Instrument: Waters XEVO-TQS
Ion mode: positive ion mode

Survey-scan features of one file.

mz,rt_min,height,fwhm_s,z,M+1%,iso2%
340.869,13.69,4.5e6,20,-,-,-
429.402,13.75,4.5e6,24,-,-,-
341.058,13.85,5.3e6,40,-,-,-
347.044,13.85,4.6e6,12,-,-,-
355.677,13.89,3.9e6,18,-,-,-
428.393,13.92,5.2e6,38,-,-,-
340.995,13.92,4.9e6,22,-,-,-
370.611,13.92,4.4e6,22,-,-,-
429.339,13.95,5.2e6,56,-,-,-
340.932,13.95,4.9e6,10,-,-,-
368.469,13.95,4.8e6,10,-,-,-
340.680,13.99,5.0e6,42,-,-,-
340.617,13.99,4.9e6,40,-,-,-
340.743,13.99,4.4e6,44,-,-,-
115.000,14.09,4.1e6,12,-,-,-
402.244,14.09,4.0e6,10,-,-,-
112.983,14.22,4.9e6,34,-,-,-
113.046,14.22,4.9e6,30,-,-,-
341.247,14.26,4.0e6,18,-,-,-
341.184,14.26,4.0e6,22,-,-,-
112.857,14.29,4.3e6,42,-,-,-
113.109,14.32,4.4e6,22,-,-,-
112.731,14.42,4.3e6,36,-,-,-
112.668,14.42,4.0e6,26,-,-,-
340.743,14.49,4.7e6,26,-,-,-
306.084,14.49,4.3e6,14,-,-,-
340.932,14.49,4.3e6,28,-,-,-
356.244,14.56,4.0e6,24,-,-,-
283.020,14.59,4.9e6,22,-,-,-
251.069,14.59,4.4e6,14,-,-,-
148.594,14.66,5.3e6,20,-,-,-
308.101,14.69,4.4e6,22,-,-,-
371.557,14.69,4.4e6,30,-,-,-
279.617,14.76,4.3e6,8,-,-,-
268.526,14.79,4.2e6,8,-,-,-
354.291,14.79,3.7e6,12,-,-,-
